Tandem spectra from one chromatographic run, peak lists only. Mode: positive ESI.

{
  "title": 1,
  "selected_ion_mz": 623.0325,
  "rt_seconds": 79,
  "mz_array": [289.9309,331.9435,351.9527,353.9445,373.9547,393.9622,413.9698,415.9643,455.9821,457.9806,475.9897,477.9853,478.9811,540.0040,541.0060,558.0144,623.0312],
  "intensity_array": [42,75,60,46,42,141,104,117,160,55,152,281,41,797,68,292,1000]
}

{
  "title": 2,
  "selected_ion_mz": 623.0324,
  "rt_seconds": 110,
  "mz_array": [269.9221,289.9303,331.9420,351.9506,353.9444,393.9622,413.9676,415.9623,455.9827,457.9756,475.9890,477.9845,478.9814,540.0040,541.0076,558.0173,623.0319],
  "intensity_array": [45,46,71,69,52,173,94,117,139,48,169,269,41,803,75,258,1000]
}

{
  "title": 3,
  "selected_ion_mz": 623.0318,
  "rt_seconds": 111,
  "mz_array": [289.9296,331.9413,351.9503,393.9629,413.9709,415.9653,455.9810,457.9802,475.9892,477.9849,540.0038,541.0069,558.0134,623.0317],
  "intensity_array": [45,75,62,178,90,112,143,39,167,298,823,86,267,1000]
}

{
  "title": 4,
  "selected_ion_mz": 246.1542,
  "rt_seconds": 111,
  "mz_array": [84.9979,85.0334,86.0643,144.0774,187.0762,246.1505],
  "intensity_array": [1000,34,38,117,103,31]
}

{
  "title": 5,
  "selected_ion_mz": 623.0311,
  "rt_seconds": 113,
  "mz_array": [289.9312,329.9509,331.9436,351.9515,393.9623,413.9693,415.9656,455.9795,457.9767,475.9879,477.9845,540.0037,541.0020,558.0149,623.0313],
  "intensity_array": [43,42,88,67,171,98,91,143,53,168,332,889,93,256,1000]
}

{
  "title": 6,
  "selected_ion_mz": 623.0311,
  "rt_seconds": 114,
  "mz_array": [287.9341,289.9318,331.9433,351.9512,353.9479,393.9623,413.9699,415.9650,455.9811,457.9758,475.9889,477.9835,540.0034,541.0082,558.0140,623.0320],
  "intensity_array": [44,46,72,90,49,171,115,118,154,48,197,301,855,88,295,1000]
}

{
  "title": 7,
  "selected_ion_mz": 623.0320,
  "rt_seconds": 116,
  "mz_array": [289.9312,331.9442,351.9503,393.9642,413.9726,415.9648,455.9825,457.9812,475.9884,477.9843,540.0032,541.0057,558.0139,623.0315],
  "intensity_array": [38,97,75,152,96,129,139,49,182,273,838,70,234,1000]
}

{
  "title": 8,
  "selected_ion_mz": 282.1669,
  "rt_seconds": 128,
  "mz_array": [110.0435,165.0807,177.1411,209.1458,218.1445,221.1459,236.1593,237.1637,282.1655],
  "intensity_array": [153,57,46,136,57,87,1000,176,89]
}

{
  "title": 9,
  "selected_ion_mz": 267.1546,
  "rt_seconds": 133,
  "mz_array": [91.0238,105.0417,123.0658,131.0616,133.0766,136.0731,153.0795,154.0843,267.1559],
  "intensity_array": [34,37,48,37,35,32,433,74,1000]
}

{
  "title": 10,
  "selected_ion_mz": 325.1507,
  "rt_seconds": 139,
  "mz_array": [71.0521,86.0678,95.0309,99.0506,127.0850,154.9782,221.1480,222.1506,280.2241,281.2247,309.1553,319.2488,325.1503],
  "intensity_array": [56,81,199,152,83,59,1000,143,65,90,143,53,718]
}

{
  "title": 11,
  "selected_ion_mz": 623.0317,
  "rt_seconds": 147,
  "mz_array": [289.9291,331.9424,351.9498,393.9639,413.9688,415.9654,455.9808,457.9768,475.9885,477.9832,540.0038,541.0062,558.0148,623.0313],
  "intensity_array": [48,75,65,178,124,113,150,58,185,340,828,107,284,1000]
}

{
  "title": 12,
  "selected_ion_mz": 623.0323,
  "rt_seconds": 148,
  "mz_array": [125.9651,289.9302,331.9434,351.9503,393.9630,395.9568,413.9696,415.9669,455.9822,457.9783,475.9895,477.9853,478.9865,540.0036,541.0042,558.0146,623.0313],
  "intensity_array": [48,52,103,99,212,41,122,140,197,67,183,358,55,904,116,244,1000]
}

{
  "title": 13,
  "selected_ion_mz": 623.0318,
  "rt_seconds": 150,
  "mz_array": [289.9304,290.9157,291.9258,331.9439,351.9504,373.9570,393.9621,395.9603,413.9703,415.9658,455.9812,457.9788,475.9889,477.9844,540.0032,541.0060,558.0142,623.0322],
  "intensity_array": [66,40,48,110,91,45,209,40,104,141,186,60,220,336,891,97,307,1000]
}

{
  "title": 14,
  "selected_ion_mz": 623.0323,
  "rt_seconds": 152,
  "mz_array": [269.9238,289.9288,290.9142,331.9418,351.9497,393.9638,413.9687,415.9649,455.9825,457.9782,475.9875,477.9849,540.0034,541.0042,558.0145,623.0314],
  "intensity_array": [49,52,39,117,72,221,137,114,162,50,178,313,890,105,296,1000]
}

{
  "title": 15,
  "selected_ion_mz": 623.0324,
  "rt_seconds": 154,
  "mz_array": [289.9290,293.1588,331.9433,351.9507,355.1327,356.1371,373.1448,393.9630,395.9598,413.9703,415.9672,455.9815,457.9821,475.9892,477.9861,540.0038,541.0051,558.0146,623.0309],
  "intensity_array": [43,62,71,56,407,40,141,191,39,119,119,132,45,177,295,919,101,274,1000]
}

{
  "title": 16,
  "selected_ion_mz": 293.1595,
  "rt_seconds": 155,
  "mz_array": [67.0225,84.0141,114.0285,119.0573,121.0097,121.0341,129.0462,130.9768,131.0584,133.0717,140.0847,159.0936,161.1125,166.0390,178.0300,217.0733,273.1024,293.1582],
  "intensity_array": [49,57,68,100,55,48,51,45,53,59,50,98,72,54,56,60,50,1000]
}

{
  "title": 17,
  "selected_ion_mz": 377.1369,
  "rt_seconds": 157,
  "mz_array": [133.9412,172.0655,198.0489,200.0627,216.0611,243.0715,244.0751,319.1959,324.1444,359.1272,377.1355],
  "intensity_array": [34,193,43,55,91,1000,49,37,31,39,232]
}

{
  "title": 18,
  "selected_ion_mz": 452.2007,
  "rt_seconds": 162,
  "mz_array": [88.0104,99.0264,100.0296,127.0063,127.0257,130.0248,131.0303,145.0374,146.0401,153.0417,154.0464,181.0377,185.0782,186.0836,199.0535,211.0525,220.1183,256.0793,257.0802,274.0863,298.8039,406.1788],
  "intensity_array": [41,339,39,89,131,222,39,1000,55,176,48,184,166,81,291,55,92,92,55,64,52,80]
}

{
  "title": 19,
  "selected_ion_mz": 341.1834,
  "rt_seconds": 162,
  "mz_array": [104.0786,137.0198,153.0742,238.1025,249.0863,309.1555,310.1634,339.1977,341.1835],
  "intensity_array": [60,126,78,53,55,178,53,55,1000]
}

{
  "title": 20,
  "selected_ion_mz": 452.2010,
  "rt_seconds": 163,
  "mz_array": [99.0265,127.0242,130.0247,136.0125,145.0371,146.0399,153.0429,177.0106,181.0388,199.0514,211.0555,220.1195,256.0789,274.0868,288.0520],
  "intensity_array": [333,128,135,38,1000,64,158,101,110,268,44,74,101,66,35]
}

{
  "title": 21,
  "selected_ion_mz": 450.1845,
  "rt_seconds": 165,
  "mz_array": [84.0129,99.0272,127.0233,130.0245,131.0219,136.0128,140.0432,145.0373,153.0424,159.9814,177.0119,177.9978,181.0389,185.0202,195.0238,199.0530,211.0549,231.0294,256.0795,274.0869,288.0484,306.0621],
  "intensity_array": [64,375,122,534,120,71,100,1000,150,71,611,208,151,73,264,364,92,114,70,69,112,92]
}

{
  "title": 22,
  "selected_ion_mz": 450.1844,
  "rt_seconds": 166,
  "mz_array": [91.9867,99.0272,100.0277,127.0236,129.0760,130.0247,131.0220,136.0132,137.0218,145.0370,146.0389,153.0424,177.0120,177.9949,179.0159,181.0402,195.0238,199.0522,231.0245,256.0787,274.0896,288.0510],
  "intensity_array": [130,684,88,203,96,841,230,110,93,923,176,307,1000,315,123,230,371,469,102,182,192,150]
}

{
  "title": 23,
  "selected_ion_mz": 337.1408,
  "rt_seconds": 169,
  "mz_array": [110.0075,121.0736,131.0600,135.9913,149.0712,153.0173,154.0046,154.0179,210.0879,319.1284,320.1339,337.1414],
  "intensity_array": [37,56,40,95,31,1000,60,89,46,337,42,130]
}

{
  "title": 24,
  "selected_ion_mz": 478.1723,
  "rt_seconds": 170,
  "mz_array": [249.0739,265.0484,375.1045,376.1077,391.1006,392.1039,393.1063,404.1322,405.1366],
  "intensity_array": [31,40,281,45,1000,242,57,115,52]
}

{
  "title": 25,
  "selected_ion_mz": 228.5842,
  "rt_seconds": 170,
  "mz_array": [124.9892,125.9994,127.0062,127.9913,143.0626,152.0365,155.0615,165.0486,166.0551,167.0634,168.0412,168.0690,170.0524,171.0576,181.0794,182.0864,185.0773,186.0829,195.0616,209.0771,210.0849,211.0916],
  "intensity_array": [167,585,411,111,139,151,117,267,298,927,259,188,255,220,326,330,603,183,219,1000,918,172]
}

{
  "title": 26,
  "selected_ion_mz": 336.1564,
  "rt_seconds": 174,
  "mz_array": [136.0371,137.0405,148.0378,149.0419,204.1054,205.1075],
  "intensity_array": [1000,48,433,35,342,52]
}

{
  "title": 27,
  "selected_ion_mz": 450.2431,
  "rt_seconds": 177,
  "mz_array": [120.0536,123.0542,135.0561,140.0430,146.0731,157.0776,166.0645,173.0723,187.0911,189.1059,192.0821,193.0840,219.1253,220.0801,231.1185,247.1172,265.1285,266.1335,414.2200,415.2232,430.2159,431.2180],
  "intensity_array": [62,58,65,75,413,60,74,88,61,61,618,94,68,148,64,99,1000,173,448,87,180,60]
}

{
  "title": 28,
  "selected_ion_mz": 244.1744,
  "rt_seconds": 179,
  "mz_array": [72.0488,84.0501,102.0629,128.0408,130.0605,130.9761,153.0473,154.0505,155.0622,159.0596,170.0799,186.0505,187.0548,198.1670,199.0559,216.0940],
  "intensity_array": [74,1000,725,72,313,61,61,67,96,184,55,68,119,74,55,65]
}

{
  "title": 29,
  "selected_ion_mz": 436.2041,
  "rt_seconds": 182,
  "mz_array": [84.0141,111.0895,115.9899,143.9875,144.9866,161.9991,163.0020,163.9954,187.0943,199.0504,277.1341,289.1375,290.1322,360.1176,363.1690,369.1843,372.1884,390.2106],
  "intensity_array": [72,82,257,189,64,1000,162,76,465,59,58,49,126,53,60,56,60,51]
}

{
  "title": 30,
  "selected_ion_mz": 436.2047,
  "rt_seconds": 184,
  "mz_array": [69.0357,84.0136,86.0648,110.0429,111.0912,115.9893,130.0249,142.0069,143.9875,147.0527,159.0596,160.0684,161.9993,163.0011,170.0050,187.0949,230.0769,247.1230,272.1155,290.1281,361.1682,362.1753],
  "intensity_array": [85,47,53,49,68,202,120,45,154,51,94,58,1000,54,47,352,52,52,45,194,130,49]
}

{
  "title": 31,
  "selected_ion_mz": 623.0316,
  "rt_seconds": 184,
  "mz_array": [269.9231,289.9305,290.9134,329.9464,331.9415,333.9387,349.9541,351.9507,373.9561,391.9687,393.9622,413.9711,415.9665,455.9823,457.9825,475.9897,477.9839,540.0028,541.0052,558.0158,623.0311],
  "intensity_array": [39,72,41,41,121,40,39,75,39,41,192,93,115,157,59,190,359,938,100,273,1000]
}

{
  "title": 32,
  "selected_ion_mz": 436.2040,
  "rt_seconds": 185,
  "mz_array": [69.0374,73.9725,75.9893,115.9885,127.0851,129.0410,130.0233,143.0652,143.9879,145.0378,159.0608,161.0787,161.9997,169.0810,177.0109,186.0826,187.0950,202.1080,272.1183,287.1308,290.1273,361.1663],
  "intensity_array": [79,67,65,151,85,105,98,158,292,164,484,202,1000,117,131,67,190,117,153,76,80,192]
}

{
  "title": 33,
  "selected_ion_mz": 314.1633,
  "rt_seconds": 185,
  "mz_array": [155.0625,156.0594,169.0810,183.0958,196.0923,209.0307,209.0769,210.1096,212.0890,216.0587,227.0430,227.0871,239.1081,243.0759,245.0544,256.1181,257.1176,278.1398,296.1524,297.1567,312.1823,314.1642],
  "intensity_array": [44,37,44,139,47,44,134,103,62,36,60,73,44,63,116,164,39,99,1000,124,48,545]
}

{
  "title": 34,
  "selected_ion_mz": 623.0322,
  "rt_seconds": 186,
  "mz_array": [125.9666,289.9311,291.9243,331.9432,333.9389,351.9505,353.9455,393.9634,395.9586,413.9685,415.9635,455.9825,457.9802,475.9887,477.9840,478.9825,540.0040,541.0060,558.0148,623.0305],
  "intensity_array": [43,59,49,132,43,76,48,175,47,138,113,171,57,181,360,41,980,102,276,1000]
}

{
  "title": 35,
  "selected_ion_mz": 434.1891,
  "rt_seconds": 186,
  "mz_array": [75.9907,84.0151,97.0727,99.0506,109.0728,115.9884,127.0863,130.0244,143.9882,159.0609,160.0652,161.0579,161.9991,179.0266,184.0971,202.1071,233.0418,287.1287,288.1314,359.1548],
  "intensity_array": [86,40,40,56,46,31,228,72,59,1000,83,35,271,261,62,148,93,227,75,94]
}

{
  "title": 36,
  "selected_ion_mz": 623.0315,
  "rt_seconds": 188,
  "mz_array": [125.9650,269.9211,289.9306,291.9264,331.9427,333.9409,351.9516,353.9430,373.9543,393.9626,413.9724,415.9659,455.9818,457.9773,475.9899,477.9847,478.9810,540.0026,541.0063,558.0139,623.0308],
  "intensity_array": [45,41,66,44,122,56,68,51,60,216,121,134,163,53,231,365,49,926,94,334,1000]
}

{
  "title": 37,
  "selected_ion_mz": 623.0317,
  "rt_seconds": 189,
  "mz_array": [269.9218,289.9300,290.9131,291.9268,331.9429,333.9394,351.9520,393.9637,395.9575,413.9704,415.9654,455.9809,457.9744,475.9880,477.9850,478.9833,540.0029,541.0074,558.0142,623.0319],
  "intensity_array": [42,43,40,46,115,37,77,174,40,98,114,165,44,201,339,42,871,96,263,1000]
}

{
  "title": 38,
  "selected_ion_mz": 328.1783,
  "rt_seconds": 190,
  "mz_array": [95.0570,148.9899,167.9704,168.0583,183.0478,195.0498,196.0549,212.0864,213.0831,223.0933,254.1371,266.1395,269.0954,282.1365,284.1459,285.1557,292.1225,310.1410,326.1262,328.1806],
  "intensity_array": [62,51,64,51,62,47,79,60,50,83,78,106,46,85,114,88,82,53,52,1000]
}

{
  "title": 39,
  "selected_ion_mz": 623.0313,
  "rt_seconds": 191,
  "mz_array": [289.9286,331.9430,351.9504,393.9633,413.9694,415.9648,455.9822,457.9772,475.9885,477.9839,540.0032,541.0060,558.0154,559.0173,623.0313],
  "intensity_array": [52,77,76,174,103,97,171,71,194,272,818,68,270,38,1000]
}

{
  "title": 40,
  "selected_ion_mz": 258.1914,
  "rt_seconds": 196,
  "mz_array": [88.0092,98.0672,116.0802,144.0778,158.9077,212.1822],
  "intensity_array": [1000,150,88,116,31,36]
}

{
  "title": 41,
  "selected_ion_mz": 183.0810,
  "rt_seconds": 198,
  "mz_array": [65.0063,67.0213,77.0076,79.0228,81.0405,83.0189,91.0241,93.0411,95.0212,95.0568,97.9384,105.0163,105.0431,109.0749,117.0421,118.9895,119.0586,137.0718,147.0549,165.0660,167.0158,168.9959],
  "intensity_array": [57,330,152,78,184,83,693,328,98,1000,135,68,58,211,133,72,101,180,131,58,65,67]
}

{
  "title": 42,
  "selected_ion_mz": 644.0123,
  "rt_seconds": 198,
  "mz_array": [239.0436,240.0459,245.0601,246.0640,257.0534,258.0579,259.0580,261.0465,267.0450,275.0672,276.0686,277.0681,279.0602,439.1566,440.1611,441.1656,443.1494,444.1546,445.1633,505.1001,644.0155],
  "intensity_array": [40,44,1000,122,78,46,36,45,32,116,83,42,53,50,131,118,67,33,31,33,30]
}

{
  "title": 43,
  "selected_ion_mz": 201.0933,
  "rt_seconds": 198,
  "mz_array": [65.0058,67.0220,79.0226,83.0160,84.0135,91.0237,93.0400,95.0188,95.0565,109.0741,115.0270,117.0423,119.0582,121.0139,131.0033,137.0712,140.0435,140.9601,144.0688,152.9959],
  "intensity_array": [48,133,65,65,46,182,330,41,1000,435,76,113,135,50,40,77,42,40,47,50]
}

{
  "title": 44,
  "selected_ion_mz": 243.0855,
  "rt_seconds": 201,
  "mz_array": [128.0362,141.0458,142.0537,143.0613,153.0474,154.0546,155.0630,156.0707,165.0486,168.0722,169.0424,169.0803,170.0528,171.0584,182.0520,183.0598,184.0676,196.0694,197.0763,198.0846,225.0726,227.0887],
  "intensity_array": [218,323,334,488,158,437,622,167,173,268,465,396,148,316,456,523,380,258,319,1000,340,557]
}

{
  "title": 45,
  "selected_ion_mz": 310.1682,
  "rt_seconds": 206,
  "mz_array": [98.0310,120.0544,138.1024,155.0620,167.0647,181.0825,182.0872,185.1131,197.1120,208.0996,210.1200,222.1103,250.1442,264.2198,280.1186,290.1973,292.2141,293.2161,294.1339,295.1450,296.1490,310.1683],
  "intensity_array": [31,24,83,32,28,42,53,30,124,26,24,96,80,33,33,52,411,67,46,133,26,1000]
}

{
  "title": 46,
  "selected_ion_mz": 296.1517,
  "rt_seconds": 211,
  "mz_array": [128.0363,143.0598,153.0450,155.0620,165.0478,167.0574,168.0674,181.0782,183.0943,185.1081,193.0814,194.0784,208.0906,209.0770,210.0789,210.1099,211.1138,212.1241,278.1380,283.1444,294.2160,296.1512],
  "intensity_array": [39,91,44,202,39,55,89,55,244,49,40,80,58,684,83,248,50,39,131,39,54,1000]
}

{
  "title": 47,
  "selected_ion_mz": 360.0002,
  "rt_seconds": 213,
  "mz_array": [129.0050,130.9787,217.1055,224.0896,229.0578,233.0161,239.1128,243.1470,270.1418,282.1349,285.0729,296.1882,300.1437,312.1820,313.1868,326.1642,340.1773,358.1910],
  "intensity_array": [36,50,71,51,42,35,75,32,51,34,33,62,34,137,41,66,159,1000]
}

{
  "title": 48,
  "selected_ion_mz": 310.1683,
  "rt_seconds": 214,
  "mz_array": [98.0303,155.0636,167.0636,181.0790,197.1123,198.1168,207.0832,208.0946,210.1208,213.1092,222.1109,236.1288,250.1429,251.1504,265.1763,280.1233,290.1994,294.1350,295.1440,296.1470,308.2108,310.1678],
  "intensity_array": [15,40,14,28,142,24,19,15,29,30,68,18,28,16,14,17,30,32,96,28,30,1000]
}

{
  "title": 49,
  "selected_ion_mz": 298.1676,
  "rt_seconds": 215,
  "mz_array": [128.0359,143.0614,144.0657,168.0590,182.0770,185.1121,186.1158,196.0700,196.0933,197.1009,210.1095,211.0935,212.0963,212.1252,213.1291,265.1304,280.1561,281.1595,282.1358,283.1425,284.1459,298.1675],
  "intensity_array": [34,138,20,32,32,135,24,22,33,46,23,257,44,138,20,36,121,30,50,125,20,1000]
}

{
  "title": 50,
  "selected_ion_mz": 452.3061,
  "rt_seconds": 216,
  "mz_array": [110.0425,136.0535,140.0425,156.0537,157.0554,170.0866,199.0743,270.1296,279.2197,291.0719,406.2991,407.3073,450.2888,452.3067],
  "intensity_array": [317,57,55,375,53,55,50,65,58,56,435,126,151,1000]
}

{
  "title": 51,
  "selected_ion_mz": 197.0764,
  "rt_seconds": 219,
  "mz_array": [115.0265,128.0362,152.0380,153.0468,154.0541,155.0371,155.0603,167.0617,169.0799,197.0767],
  "intensity_array": [39,90,150,1000,411,39,162,33,327,542]
}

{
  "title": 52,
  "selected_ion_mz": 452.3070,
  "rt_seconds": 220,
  "mz_array": [69.0386,83.0295,83.0553,95.0306,110.0435,111.0515,112.0588,130.9760,139.0486,139.0853,140.0460,156.0542,157.0610,175.0720,237.1041,335.1785,388.2857,406.2983,407.3001,408.3109,450.2082,452.3064],
  "intensity_array": [18,21,29,29,340,33,42,16,20,17,16,418,49,20,20,18,17,302,139,49,15,1000]
}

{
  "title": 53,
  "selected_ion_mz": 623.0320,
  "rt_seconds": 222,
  "mz_array": [269.9225,289.9304,290.9129,291.9259,331.9425,351.9497,373.9530,393.9631,395.9586,413.9691,415.9654,455.9810,457.9765,475.9900,477.9855,540.0037,541.0061,558.0138,559.0169,623.0310],
  "intensity_array": [47,53,39,47,96,63,42,171,39,110,130,143,49,194,310,866,71,276,42,1000]
}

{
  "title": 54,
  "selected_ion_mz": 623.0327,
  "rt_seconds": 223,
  "mz_array": [289.9313,329.9501,331.9421,351.9501,393.9636,413.9688,415.9656,455.9807,457.9786,475.9875,477.9852,540.0031,541.0068,558.0142,623.0320],
  "intensity_array": [61,39,88,63,147,111,111,168,53,191,327,799,73,271,1000]
}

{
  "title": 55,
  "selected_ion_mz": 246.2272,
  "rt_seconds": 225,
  "mz_array": [70.0332,88.0458,102.0635,106.0576,121.0137,139.0228,142.0529,143.0592,153.0476,155.0650,156.0684,166.0555,167.0611,168.0708,181.0823,184.1871,202.1998,227.0882,228.2149,229.2206,244.1898,246.2263],
  "intensity_array": [53,109,50,116,18,18,33,21,37,20,21,28,46,27,29,22,36,21,223,45,21,1000]
}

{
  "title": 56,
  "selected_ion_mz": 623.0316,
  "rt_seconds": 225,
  "mz_array": [289.9299,331.9430,351.9492,353.9474,393.9616,413.9691,415.9666,455.9827,457.9778,475.9890,477.9845,478.9826,540.0036,541.0041,558.0149,623.0312],
  "intensity_array": [53,104,67,48,195,89,138,191,46,150,365,59,979,81,290,1000]
}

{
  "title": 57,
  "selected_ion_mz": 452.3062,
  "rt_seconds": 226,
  "mz_array": [95.0293,110.0436,111.0466,137.0210,141.1036,156.0541,209.1182,279.2281,293.1693,391.2886,406.3017,407.3015,408.3218,449.2849,450.2676,452.3064],
  "intensity_array": [58,250,38,96,44,358,24,24,24,32,382,117,35,30,35,1000]
}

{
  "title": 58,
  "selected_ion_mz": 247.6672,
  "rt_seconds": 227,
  "mz_array": [81.0394,95.0318,95.0571,97.0106,106.0566,109.0741,121.0137,121.0741,131.0599,133.0469,139.0261,147.0683,148.0638,154.1107,189.1191,198.1040,199.1051,211.0574,212.0579,215.1382,217.1541,228.2155],
  "intensity_array": [106,253,93,79,99,47,536,44,85,54,1000,92,44,97,42,830,131,140,41,41,60,98]
}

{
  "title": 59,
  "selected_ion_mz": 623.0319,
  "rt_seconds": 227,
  "mz_array": [269.9208,289.9315,311.9346,331.9418,351.9505,393.9615,413.9698,415.9655,455.9820,457.9800,475.9888,477.9850,540.0042,541.0056,558.0162,559.0175,623.0325],
  "intensity_array": [43,59,42,78,79,190,112,114,173,42,146,336,890,90,263,42,1000]
}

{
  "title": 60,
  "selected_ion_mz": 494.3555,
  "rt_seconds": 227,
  "mz_array": [95.0303,96.0864,113.0441,128.0457,141.0998,144.0587,163.0879,178.9738,211.0566,211.0958,319.1909,337.1920,391.2875,392.2886,441.2005,450.3618,451.3694,479.2812],
  "intensity_array": [122,31,64,36,33,36,32,41,36,54,46,33,1000,187,53,572,105,45]
}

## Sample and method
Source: Lactarius rubrilacteus
MS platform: impact HD
Sample: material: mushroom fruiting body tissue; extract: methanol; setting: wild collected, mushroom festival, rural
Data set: Mount Pisgah Mushrooms 2019 Samples
